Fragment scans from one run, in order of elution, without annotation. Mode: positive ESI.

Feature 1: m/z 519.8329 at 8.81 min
msms = [(133.088, 25), (144.076, 49), (162.990, 74), (166.094, 27), (177.113, 33), (183.213, 29), (289.167, 41), (333.188, 63), (358.205, 44), (359.207, 43), (375.221, 38), (377.215, 58), (419.220, 29), (439.163, 26), (517.368, 217), (519.831, 1000)]

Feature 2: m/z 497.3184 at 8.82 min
msms = [(133.086, 66), (144.079, 30), (166.089, 35), (177.112, 57), (188.102, 19), (221.137, 28), (289.159, 24), (333.183, 72), (377.215, 50), (399.278, 19), (427.206, 34), (443.286, 20), (494.318, 47), (495.307, 18), (497.317, 1000)]

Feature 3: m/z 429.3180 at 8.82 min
msms = [(142.938, 81), (310.310, 76), (311.292, 53), (324.324, 73), (325.330, 68), (326.329, 35), (427.209, 243), (429.318, 1000)]

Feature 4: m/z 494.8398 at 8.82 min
msms = [(117.092, 149), (124.082, 143), (133.086, 1000), (144.076, 526), (166.089, 279), (177.111, 689), (178.115, 131), (188.104, 146), (199.092, 147), (221.139, 210), (289.163, 163), (333.191, 522), (377.213, 272), (378.220, 271), (385.249, 150), (392.199, 173), (400.281, 160), (420.223, 154), (421.237, 125), (427.213, 231), (429.275, 148), (481.258, 185), (482.254, 175)]

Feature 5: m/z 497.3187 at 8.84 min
msms = [(133.087, 62), (134.091, 18), (144.075, 32), (166.090, 29), (177.112, 52), (178.117, 26), (210.118, 15), (289.162, 23), (333.188, 36), (335.191, 20), (375.201, 18), (377.211, 45), (385.260, 14), (419.225, 18), (421.244, 21), (427.209, 25), (429.278, 16), (481.263, 22), (494.314, 22), (494.805, 25), (495.313, 16), (497.317, 1000)]

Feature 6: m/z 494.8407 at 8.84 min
msms = [(102.068, 252), (122.066, 272), (133.086, 992), (144.078, 1000), (166.090, 224), (177.110, 977), (188.101, 328), (199.094, 226), (221.138, 623), (289.163, 571), (331.169, 325), (333.190, 974), (334.186, 262), (371.243, 236), (375.207, 550), (377.214, 440), (413.286, 284), (419.229, 333), (427.208, 266), (479.254, 246), (481.261, 448)]

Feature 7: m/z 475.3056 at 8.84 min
msms = [(133.087, 75), (144.075, 46), (177.112, 61), (221.138, 34), (333.187, 45), (375.198, 28), (377.217, 44), (399.271, 34), (437.241, 35), (472.295, 27), (473.342, 227), (475.305, 1000)]

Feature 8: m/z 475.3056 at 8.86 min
msms = [(133.085, 54), (144.075, 84), (166.093, 24), (177.111, 124), (221.138, 25), (289.161, 35), (333.185, 77), (334.199, 23), (371.243, 22), (375.200, 26), (377.214, 33), (385.254, 34), (413.293, 37), (419.221, 22), (421.243, 21), (437.238, 38), (463.236, 24), (472.300, 22), (472.793, 29), (473.343, 168), (475.304, 1000)]

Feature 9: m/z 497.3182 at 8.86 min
msms = [(133.087, 110), (144.079, 44), (177.109, 64), (333.185, 54), (377.216, 52), (497.316, 1000)]

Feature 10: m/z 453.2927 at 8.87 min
msms = [(133.088, 57), (144.078, 42), (177.111, 52), (289.164, 41), (333.189, 77), (377.215, 33), (393.209, 34), (413.282, 39), (419.224, 36), (421.242, 35), (437.230, 57), (450.284, 73), (450.784, 41), (453.292, 1000)]

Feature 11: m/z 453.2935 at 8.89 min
msms = [(133.085, 38), (144.076, 40), (166.089, 24), (177.113, 52), (289.159, 36), (331.175, 23), (333.191, 58), (369.294, 23), (370.295, 32), (377.224, 27), (450.280, 26), (450.785, 42), (451.290, 22), (453.292, 1000)]

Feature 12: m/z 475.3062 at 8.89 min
msms = [(133.088, 93), (177.115, 76), (333.189, 75), (472.238, 75), (472.288, 82), (473.233, 71), (473.345, 183), (475.305, 1000)]

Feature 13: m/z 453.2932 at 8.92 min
msms = [(144.076, 75), (177.110, 83), (333.188, 91), (369.290, 87), (370.301, 196), (371.306, 91), (372.303, 77), (437.239, 66), (450.791, 91), (453.293, 1000)]

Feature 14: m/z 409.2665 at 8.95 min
msms = [(407.263, 441), (409.264, 1000)]

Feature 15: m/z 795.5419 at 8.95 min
msms = [(795.542, 1000)]

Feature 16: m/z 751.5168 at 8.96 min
msms = [(751.517, 1000)]

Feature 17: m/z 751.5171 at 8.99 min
msms = [(751.516, 1000)]

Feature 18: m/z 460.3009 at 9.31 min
msms = [(133.091, 176), (144.073, 148), (177.112, 171), (457.793, 107), (460.299, 1000)]

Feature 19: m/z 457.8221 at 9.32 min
msms = [(133.087, 1000), (333.190, 401)]

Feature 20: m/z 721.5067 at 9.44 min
msms = [(283.264, 11), (721.505, 1000)]

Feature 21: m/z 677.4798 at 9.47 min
msms = [(677.392, 8), (677.480, 1000), (677.751, 7)]

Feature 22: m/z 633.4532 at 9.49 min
msms = [(633.252, 12), (633.454, 1000)]

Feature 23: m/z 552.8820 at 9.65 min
msms = [(133.084, 539), (144.076, 812), (166.093, 452), (177.113, 1000), (221.139, 354), (333.190, 539), (377.217, 665), (413.290, 335)]

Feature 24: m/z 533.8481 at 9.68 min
msms = [(133.086, 130), (166.089, 108), (177.115, 184), (531.387, 128), (533.847, 1000)]

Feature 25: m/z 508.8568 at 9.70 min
msms = [(133.086, 475), (134.090, 307), (144.078, 324), (155.099, 264), (166.085, 362), (177.111, 1000), (188.102, 427), (221.141, 280), (377.213, 303), (437.231, 261), (441.305, 206), (481.258, 238)]

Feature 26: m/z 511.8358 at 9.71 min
msms = [(133.089, 167), (333.184, 157), (511.835, 1000)]

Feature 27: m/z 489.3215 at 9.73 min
msms = [(133.085, 76), (144.075, 45), (177.113, 68), (188.101, 49), (333.194, 72), (377.215, 47), (487.353, 43), (489.321, 1000)]

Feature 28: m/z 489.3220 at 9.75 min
msms = [(133.083, 95), (144.078, 62), (166.089, 55), (177.112, 136), (333.193, 75), (377.215, 47), (463.252, 59), (481.252, 70), (486.308, 47), (487.358, 53), (489.321, 1000)]

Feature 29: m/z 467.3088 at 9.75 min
msms = [(133.088, 65), (177.116, 56), (221.142, 50), (333.189, 72), (467.308, 1000)]

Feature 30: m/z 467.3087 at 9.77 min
msms = [(133.085, 92), (221.144, 79), (467.309, 1000)]

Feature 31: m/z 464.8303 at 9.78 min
msms = [(133.085, 1000), (144.075, 605), (177.114, 612), (289.155, 443), (377.214, 480)]

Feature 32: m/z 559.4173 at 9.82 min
msms = [(559.416, 1000)]

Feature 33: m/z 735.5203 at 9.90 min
msms = [(735.520, 1000)]

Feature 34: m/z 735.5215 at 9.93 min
msms = [(735.520, 1000)]

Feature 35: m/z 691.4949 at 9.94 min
msms = [(133.087, 7), (691.496, 1000)]

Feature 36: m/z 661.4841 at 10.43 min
msms = [(661.484, 1000)]

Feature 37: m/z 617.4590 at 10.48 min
msms = [(617.459, 1000)]

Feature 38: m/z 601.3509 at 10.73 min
msms = [(135.045, 93), (147.118, 56), (161.061, 95), (161.096, 135), (162.098, 57), (189.055, 1000), (190.059, 97), (279.105, 36), (281.151, 72), (282.161, 68), (321.147, 239), (322.154, 71), (599.448, 55)]

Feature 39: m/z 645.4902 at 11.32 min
msms = [(309.276, 12), (645.490, 1000)]

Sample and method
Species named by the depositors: Homo sapiens
Mass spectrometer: maXis
This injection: material: child mattress dust; health: no asthma
Dataset: Mattress Dust
Accession: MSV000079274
